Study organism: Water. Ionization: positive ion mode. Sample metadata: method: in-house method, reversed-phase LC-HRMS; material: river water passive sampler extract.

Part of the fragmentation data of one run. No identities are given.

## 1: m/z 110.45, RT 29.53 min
mz_values: [55.934, 57.934, 58.064, 59.072, 59.930, 61.925, 62.928, 64.924, 64.927, 65.037, 67.934, 71.928, 72.936, 77.037, 79.054, 81.935, 83.936, 89.938, 91.052, 98.960]
intensity_values: [8, 100, 13, 5, 29, 4, 22, 4, 4, 3, 4, 16, 15, 8, 3, 3, 3, 3, 3, 7]

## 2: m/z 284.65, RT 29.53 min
mz_values: [55.053, 57.069, 67.051, 69.069, 81.067, 81.071, 95.084, 105.069, 107.082, 109.100, 119.084, 121.099, 131.082, 131.087, 133.099, 133.102, 135.115, 143.080, 143.085, 145.094, 145.097, 147.111, 155.082, 157.095, 157.099, 165.045, 165.048, 167.087, 183.115, 193.098, 209.126, 209.132, 223.144, 279.171, 281.187, 282.224]
intensity_values: [35, 38, 56, 34, 82, 56, 69, 43, 43, 43, 95, 75, 38, 48, 54, 35, 42, 35, 36, 35, 44, 36, 37, 35, 38, 100, 95, 38, 35, 40, 34, 35, 43, 34, 36, 35]

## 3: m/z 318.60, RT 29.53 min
mz_values: [57.069, 60.080, 312.363, 313.346, 313.351, 313.364, 314.363, 314.368]
intensity_values: [4, 13, 100, 6, 7, 31, 3, 3]

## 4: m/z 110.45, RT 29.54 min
mz_values: [51.021, 55.053, 55.933, 57.934, 58.064, 59.071, 59.928, 61.927, 62.928, 64.926, 65.037, 67.934, 71.928, 72.936, 77.037, 79.054, 81.937, 83.936, 89.938, 91.052, 98.960, 100.954]
intensity_values: [4, 3, 9, 100, 15, 6, 31, 3, 24, 6, 3, 3, 16, 15, 7, 4, 4, 3, 4, 6, 8, 3]

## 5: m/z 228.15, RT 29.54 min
mz_values: [55.052, 57.068, 67.052, 69.069, 77.038, 79.052, 81.067, 81.070, 91.054, 93.067, 95.084, 95.087, 105.068, 107.082, 117.068, 119.082, 119.085, 121.063, 123.042, 129.068, 131.082, 133.096, 133.101, 142.073, 143.080, 143.083, 145.099, 147.113, 155.083, 157.095, 157.101, 159.115, 167.082, 179.085, 179.106, 212.049]
intensity_values: [55, 40, 41, 42, 46, 50, 49, 51, 61, 54, 46, 32, 100, 42, 35, 82, 71, 42, 32, 44, 47, 49, 53, 30, 42, 52, 54, 31, 39, 33, 46, 30, 36, 30, 31, 48]

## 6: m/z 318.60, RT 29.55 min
mz_values: [57.069, 60.080, 312.365, 313.349, 313.364, 314.366]
intensity_values: [3, 14, 100, 7, 33, 4]

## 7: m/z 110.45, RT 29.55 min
mz_values: [51.023, 55.933, 57.934, 58.064, 59.072, 59.930, 61.926, 62.928, 64.925, 67.054, 71.928, 72.936, 77.037, 79.051, 79.054, 81.937, 83.936, 89.938, 91.054, 98.960, 100.954]
intensity_values: [3, 8, 100, 14, 6, 33, 4, 23, 5, 3, 18, 16, 7, 4, 4, 3, 5, 4, 5, 7, 3]

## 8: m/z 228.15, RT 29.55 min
mz_values: [55.053, 57.068, 67.054, 77.038, 79.052, 81.069, 91.052, 93.067, 93.070, 95.083, 105.069, 107.082, 107.086, 109.099, 117.068, 119.084, 121.062, 128.059, 129.068, 131.082, 131.086, 133.099, 142.074, 143.080, 143.083, 145.099, 147.115, 155.084, 157.094, 157.097, 157.102, 159.113, 165.067, 169.099, 171.113, 212.049]
intensity_values: [57, 52, 53, 46, 46, 72, 68, 55, 56, 67, 100, 58, 40, 41, 39, 92, 49, 57, 54, 62, 45, 81, 37, 52, 67, 72, 44, 46, 38, 49, 43, 50, 42, 47, 45, 36]

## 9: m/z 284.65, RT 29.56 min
mz_values: [67.053, 67.055, 69.068, 69.070, 81.067, 81.070, 93.067, 95.078, 95.083, 95.085, 95.088, 107.085, 109.095, 109.098, 109.103, 119.082, 119.087, 121.098, 121.101, 131.082, 133.098, 133.101, 143.080, 145.063, 145.097, 147.115, 157.099, 159.115, 161.094, 165.043, 173.128, 181.098, 183.113, 281.187, 282.221, 282.226]
intensity_values: [87, 41, 41, 34, 79, 80, 38, 34, 83, 74, 33, 40, 34, 41, 35, 57, 32, 50, 45, 32, 36, 33, 32, 32, 42, 42, 32, 47, 38, 100, 49, 37, 36, 42, 36, 40]

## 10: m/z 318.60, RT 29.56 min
mz_values: [57.069, 60.080, 312.363, 313.344, 313.349, 313.364, 314.366]
intensity_values: [3, 16, 100, 5, 6, 31, 4]

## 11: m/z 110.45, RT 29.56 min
mz_values: [51.022, 55.934, 57.934, 58.064, 59.072, 59.930, 61.926, 62.928, 64.926, 65.037, 67.934, 71.928, 72.937, 77.036, 77.038, 79.052, 81.935, 83.938, 89.938, 91.052, 98.961, 100.954]
intensity_values: [4, 9, 100, 14, 6, 32, 4, 24, 5, 4, 3, 17, 15, 7, 7, 4, 4, 4, 3, 6, 7, 3]

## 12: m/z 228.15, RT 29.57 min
mz_values: [55.052, 55.054, 57.069, 67.053, 77.037, 79.052, 81.066, 81.070, 91.052, 93.067, 93.070, 95.083, 95.085, 95.088, 105.068, 107.085, 109.099, 117.068, 119.082, 119.087, 121.062, 121.101, 128.059, 129.066, 131.082, 131.086, 133.099, 142.076, 143.083, 145.097, 147.115, 155.084, 157.097, 157.101, 159.115, 171.115]
intensity_values: [55, 44, 41, 50, 50, 40, 37, 56, 68, 69, 41, 59, 61, 37, 100, 45, 32, 40, 97, 58, 32, 38, 38, 56, 61, 60, 57, 35, 50, 61, 42, 40, 54, 41, 44, 43]

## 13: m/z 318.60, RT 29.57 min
mz_values: [57.069, 60.081, 312.366, 313.364, 314.366]
intensity_values: [3, 13, 100, 27, 3]

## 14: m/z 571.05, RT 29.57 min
mz_values: [511.306, 513.286, 515.238, 515.257, 515.269, 515.285, 515.301, 515.317, 517.244, 517.285, 521.313, 522.240, 523.286, 525.279, 525.299, 525.305, 525.321, 527.292, 527.315, 529.267, 529.274, 529.287, 529.303, 531.242, 532.333, 533.066, 533.079, 533.095, 539.288, 541.268, 541.278, 541.298, 543.237, 547.157, 551.270, 563.257]
intensity_values: [45, 41, 42, 42, 41, 58, 40, 40, 45, 41, 39, 41, 49, 59, 41, 51, 48, 41, 40, 41, 65, 41, 69, 54, 42, 72, 100, 65, 45, 39, 59, 47, 46, 44, 48, 41]

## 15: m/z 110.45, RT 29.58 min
mz_values: [55.053, 55.934, 57.934, 58.064, 59.071, 59.930, 61.926, 62.928, 64.926, 65.038, 67.933, 71.927, 72.936, 77.038, 79.052, 81.935, 83.935, 89.938, 91.052, 98.960, 100.954]
intensity_values: [4, 8, 100, 17, 6, 30, 3, 23, 5, 4, 4, 16, 16, 7, 4, 3, 4, 4, 5, 7, 3]

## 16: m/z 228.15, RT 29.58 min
mz_values: [55.053, 57.068, 67.053, 77.037, 79.051, 81.069, 91.054, 93.069, 95.084, 105.069, 107.083, 109.099, 117.067, 119.084, 121.064, 121.099, 128.059, 129.068, 131.084, 133.098, 142.073, 142.076, 143.082, 143.085, 145.097, 145.101, 147.113, 155.084, 157.099, 159.113, 159.117, 167.082, 169.097, 171.111, 171.117, 183.115]
intensity_values: [53, 36, 44, 38, 50, 56, 71, 71, 56, 100, 54, 36, 40, 90, 34, 39, 35, 54, 60, 64, 34, 36, 44, 42, 56, 67, 37, 42, 55, 49, 45, 31, 39, 30, 39, 30]

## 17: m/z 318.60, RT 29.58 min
mz_values: [60.080, 312.363, 313.346, 313.364, 314.366]
intensity_values: [12, 100, 4, 28, 3]

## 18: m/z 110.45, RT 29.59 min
mz_values: [55.934, 57.934, 58.064, 59.072, 59.930, 61.926, 62.928, 64.927, 65.038, 67.934, 71.928, 72.936, 77.038, 79.052, 81.935, 83.936, 89.938, 91.054, 98.960]
intensity_values: [8, 100, 15, 6, 29, 4, 22, 5, 4, 4, 16, 15, 8, 4, 4, 4, 4, 6, 7]

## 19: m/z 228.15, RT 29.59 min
mz_values: [55.052, 55.055, 57.069, 67.053, 69.069, 77.037, 79.052, 81.067, 81.070, 91.052, 93.069, 95.084, 105.066, 105.069, 107.082, 107.085, 117.065, 117.070, 119.084, 121.098, 129.066, 131.082, 133.099, 135.078, 141.067, 143.082, 145.099, 147.112, 155.085, 157.099, 159.115, 165.068, 167.084, 169.097, 171.115, 219.173]
intensity_values: [45, 39, 38, 41, 35, 55, 46, 44, 45, 65, 63, 55, 84, 83, 45, 48, 38, 38, 100, 32, 54, 59, 54, 33, 42, 59, 70, 34, 52, 57, 43, 36, 34, 40, 39, 32]

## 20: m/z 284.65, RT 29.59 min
mz_values: [55.051, 55.054, 57.068, 67.053, 69.068, 69.071, 81.065, 81.069, 95.083, 95.087, 105.065, 105.068, 107.085, 109.099, 119.084, 121.098, 131.082, 131.086, 133.099, 135.114, 135.117, 143.084, 145.096, 145.101, 147.115, 157.095, 159.115, 165.043, 165.047, 171.113, 171.118, 173.132, 185.133, 195.111, 281.185, 282.222]
intensity_values: [55, 34, 41, 81, 51, 36, 49, 90, 66, 50, 44, 42, 61, 55, 43, 32, 57, 40, 38, 34, 39, 40, 30, 35, 32, 32, 41, 100, 90, 31, 44, 34, 32, 30, 32, 33]

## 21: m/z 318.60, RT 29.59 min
mz_values: [60.080, 312.363, 313.344, 313.364]
intensity_values: [11, 100, 3, 26]

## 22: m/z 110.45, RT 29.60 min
mz_values: [55.053, 55.934, 57.934, 58.064, 59.072, 59.928, 62.928, 64.926, 65.037, 67.934, 71.928, 72.937, 77.037, 79.054, 81.935, 83.935, 89.937, 89.940, 91.054, 98.961, 100.956]
intensity_values: [3, 7, 100, 14, 6, 31, 20, 5, 3, 4, 17, 14, 6, 4, 5, 3, 3, 3, 5, 7, 3]

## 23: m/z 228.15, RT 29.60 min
mz_values: [55.053, 57.068, 67.053, 69.068, 77.038, 79.052, 79.055, 81.069, 91.052, 91.055, 93.067, 95.084, 105.069, 107.082, 109.099, 115.052, 117.067, 119.082, 119.085, 121.099, 128.059, 129.065, 131.082, 133.099, 135.078, 142.074, 143.084, 145.097, 145.101, 147.113, 155.084, 157.101, 159.110, 159.115, 169.095, 171.115]
intensity_values: [59, 46, 36, 38, 38, 56, 41, 64, 59, 55, 78, 52, 100, 57, 36, 34, 39, 90, 85, 41, 44, 44, 60, 56, 38, 35, 60, 73, 74, 36, 53, 52, 38, 51, 35, 42]

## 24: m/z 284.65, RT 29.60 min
mz_values: [55.053, 57.068, 67.050, 67.053, 67.056, 69.067, 81.067, 81.070, 83.082, 93.066, 95.083, 95.085, 105.065, 105.068, 107.083, 109.099, 109.102, 119.079, 119.082, 121.099, 131.084, 133.101, 135.115, 145.099, 157.097, 157.101, 159.111, 159.117, 165.045, 165.049, 165.054, 169.097, 171.115, 183.117, 195.113, 281.189]
intensity_values: [53, 48, 55, 75, 32, 52, 91, 81, 44, 38, 62, 60, 34, 46, 59, 69, 34, 59, 42, 61, 40, 45, 37, 43, 42, 45, 38, 38, 100, 74, 41, 37, 36, 35, 39, 40]

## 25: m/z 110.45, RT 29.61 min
mz_values: [51.022, 55.933, 55.936, 57.934, 58.064, 59.072, 59.930, 61.926, 62.928, 64.926, 65.037, 67.934, 71.928, 72.936, 77.037, 79.052, 81.935, 83.936, 89.936, 89.940, 91.052, 98.960]
intensity_values: [4, 7, 4, 100, 13, 8, 31, 3, 22, 4, 3, 4, 15, 14, 6, 4, 4, 5, 3, 4, 6, 8]

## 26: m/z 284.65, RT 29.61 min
mz_values: [55.052, 55.054, 57.068, 57.070, 67.050, 67.054, 69.069, 81.066, 81.069, 81.071, 83.083, 93.067, 93.070, 95.084, 105.063, 105.066, 105.071, 107.082, 107.085, 109.098, 119.081, 121.096, 121.101, 123.117, 131.086, 133.099, 143.084, 149.131, 157.097, 157.102, 161.096, 165.041, 165.047, 171.117, 281.182, 282.273]
intensity_values: [43, 48, 45, 48, 34, 38, 74, 53, 100, 53, 36, 34, 32, 95, 32, 51, 42, 39, 66, 42, 48, 40, 65, 31, 32, 30, 34, 36, 37, 36, 31, 58, 93, 39, 32, 41]

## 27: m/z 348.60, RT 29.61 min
mz_values: [69.068, 83.084, 105.069, 109.098, 119.082, 165.047, 166.047, 167.040, 205.043, 303.150, 335.163, 335.175, 335.181, 335.186, 336.176, 336.181]
intensity_values: [5, 3, 4, 4, 3, 100, 8, 4, 5, 3, 4, 18, 15, 7, 3, 4]

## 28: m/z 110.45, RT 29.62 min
mz_values: [51.022, 55.053, 55.934, 57.934, 58.064, 59.072, 59.930, 61.925, 62.929, 64.926, 65.037, 67.934, 71.928, 72.936, 77.038, 79.051, 80.048, 81.937, 83.936, 89.940, 91.052, 98.960]
intensity_values: [4, 4, 8, 100, 17, 8, 34, 3, 21, 5, 4, 4, 17, 16, 9, 4, 3, 4, 4, 4, 5, 7]

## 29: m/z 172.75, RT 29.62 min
mz_values: [55.053, 57.068, 57.934, 62.928, 64.926, 67.054, 71.928, 72.936, 77.037, 79.052, 81.068, 89.938, 91.054, 105.068, 107.046, 107.083, 115.051, 115.055, 117.065, 117.068, 119.082, 126.963, 126.967, 128.059, 129.065, 129.068, 130.075, 131.081, 131.084, 133.099, 135.040, 135.043, 141.067, 142.076, 143.082, 145.099]
intensity_values: [42, 31, 27, 81, 31, 28, 24, 30, 49, 34, 30, 30, 100, 80, 29, 26, 53, 41, 33, 43, 55, 27, 29, 59, 49, 54, 25, 30, 37, 30, 24, 27, 34, 27, 37, 35]

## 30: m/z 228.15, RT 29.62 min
mz_values: [55.052, 55.054, 57.068, 67.054, 69.068, 77.037, 79.054, 81.070, 91.052, 93.067, 95.084, 105.068, 105.071, 107.083, 109.099, 117.067, 119.082, 119.085, 121.099, 128.059, 129.068, 131.081, 131.084, 133.099, 142.076, 143.082, 143.085, 145.099, 145.102, 147.117, 149.093, 155.084, 157.097, 159.113, 169.097, 219.171]
intensity_values: [58, 59, 45, 53, 40, 55, 53, 67, 75, 68, 60, 100, 85, 57, 43, 42, 79, 83, 53, 40, 69, 54, 62, 61, 50, 52, 50, 88, 53, 37, 40, 50, 55, 56, 42, 52]

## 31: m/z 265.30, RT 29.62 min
mz_values: [55.054, 57.067, 57.069, 81.068, 105.066, 105.071, 107.085, 107.088, 109.099, 117.068, 119.082, 119.088, 121.062, 121.097, 130.156, 131.082, 131.085, 133.097, 135.079, 135.112, 135.115, 135.120, 143.080, 143.085, 145.097, 145.101, 147.089, 157.097, 157.101, 159.115, 169.099, 171.115, 175.082, 175.086, 177.126, 256.299]
intensity_values: [31, 29, 48, 35, 65, 40, 51, 38, 39, 29, 53, 29, 31, 30, 35, 40, 38, 32, 39, 41, 53, 30, 31, 29, 45, 36, 29, 30, 30, 59, 38, 30, 96, 100, 29, 51]

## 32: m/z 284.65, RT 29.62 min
mz_values: [55.053, 57.069, 67.054, 69.069, 81.070, 83.081, 83.083, 83.086, 93.070, 95.083, 97.099, 105.065, 105.068, 107.082, 109.098, 109.100, 119.084, 121.097, 131.085, 133.099, 135.115, 135.118, 145.097, 147.113, 147.117, 149.129, 157.097, 165.045, 165.052, 169.097, 171.116, 173.131, 183.113, 185.131, 281.189, 282.273]
intensity_values: [76, 97, 85, 88, 100, 51, 61, 61, 52, 80, 47, 59, 53, 63, 90, 70, 74, 64, 56, 62, 47, 55, 53, 49, 56, 49, 49, 70, 56, 44, 54, 45, 44, 44, 49, 70]

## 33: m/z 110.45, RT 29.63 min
mz_values: [55.933, 57.934, 58.064, 59.071, 59.930, 61.926, 62.929, 64.926, 65.039, 67.934, 71.928, 72.937, 77.037, 79.054, 81.935, 83.936, 89.938, 91.052, 98.960]
intensity_values: [7, 100, 13, 5, 31, 3, 21, 5, 3, 3, 14, 13, 7, 3, 4, 5, 3, 5, 8]

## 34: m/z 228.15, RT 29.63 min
mz_values: [55.052, 55.054, 57.068, 57.070, 67.054, 69.068, 77.036, 79.052, 81.067, 91.054, 93.067, 95.084, 105.068, 107.083, 107.086, 109.099, 117.068, 119.082, 121.099, 128.060, 129.068, 131.082, 131.085, 133.099, 143.083, 145.099, 145.104, 147.115, 149.093, 155.084, 157.099, 169.099, 171.113, 173.130, 219.169, 219.173]
intensity_values: [51, 50, 38, 34, 44, 32, 43, 43, 60, 77, 67, 53, 100, 48, 41, 34, 32, 83, 34, 39, 54, 48, 45, 46, 63, 79, 33, 32, 42, 49, 46, 32, 43, 33, 42, 58]

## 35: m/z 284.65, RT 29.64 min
mz_values: [55.051, 55.054, 55.056, 57.070, 67.050, 67.054, 69.069, 81.067, 83.083, 83.087, 91.055, 93.070, 95.084, 97.097, 105.069, 107.085, 109.099, 111.114, 119.084, 121.097, 121.101, 123.114, 133.099, 135.115, 143.083, 147.115, 149.126, 149.131, 165.047, 171.109, 171.116, 173.131, 265.246, 281.192, 282.276, 282.285]
intensity_values: [47, 80, 44, 74, 36, 60, 100, 63, 57, 38, 32, 51, 66, 36, 44, 46, 64, 36, 50, 59, 67, 35, 45, 58, 32, 35, 35, 32, 43, 32, 34, 38, 33, 40, 59, 41]

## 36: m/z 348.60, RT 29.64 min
mz_values: [69.069, 111.116, 165.047, 166.049, 167.042, 205.041, 335.175, 335.183]
intensity_values: [4, 4, 100, 6, 3, 4, 17, 13]

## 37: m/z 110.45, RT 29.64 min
mz_values: [55.053, 55.934, 57.934, 58.064, 59.072, 59.929, 61.926, 62.928, 64.927, 65.038, 67.935, 71.928, 72.937, 77.037, 79.052, 81.935, 83.936, 89.938, 91.053, 98.960, 105.069]
intensity_values: [3, 7, 100, 14, 7, 33, 3, 24, 5, 3, 4, 14, 14, 8, 4, 4, 4, 4, 5, 8, 3]

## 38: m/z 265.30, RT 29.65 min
mz_values: [55.053, 57.068, 69.068, 81.068, 93.069, 95.084, 105.071, 107.083, 109.099, 117.068, 119.082, 119.085, 121.099, 129.068, 129.071, 130.155, 130.158, 131.082, 131.085, 133.097, 133.102, 135.115, 143.085, 145.099, 157.095, 157.100, 157.104, 159.116, 171.116, 175.082, 175.091, 197.128, 197.132, 211.148, 256.294, 256.303]
intensity_values: [89, 96, 51, 87, 51, 74, 100, 82, 55, 52, 63, 70, 80, 54, 53, 56, 63, 65, 61, 68, 59, 66, 73, 100, 57, 73, 60, 72, 63, 79, 57, 66, 50, 52, 69, 99]

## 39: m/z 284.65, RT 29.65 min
mz_values: [55.053, 57.068, 67.054, 69.069, 71.085, 81.067, 81.070, 83.082, 83.084, 93.069, 95.080, 95.084, 97.061, 97.100, 105.066, 107.083, 109.099, 119.085, 121.097, 123.113, 125.094, 135.113, 135.117, 143.087, 145.099, 149.129, 157.097, 169.102, 183.113, 197.132, 199.145, 247.239, 282.221, 282.268, 282.275, 282.285]
intensity_values: [61, 100, 39, 99, 38, 42, 75, 57, 61, 62, 44, 58, 34, 49, 52, 52, 52, 37, 65, 46, 33, 60, 50, 33, 45, 40, 34, 48, 40, 38, 37, 36, 34, 36, 65, 34]

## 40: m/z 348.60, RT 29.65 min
mz_values: [69.069, 165.046, 166.045, 166.049, 166.054, 167.045, 198.071, 205.043, 335.175, 335.180]
intensity_values: [3, 100, 5, 6, 3, 3, 3, 4, 15, 13]
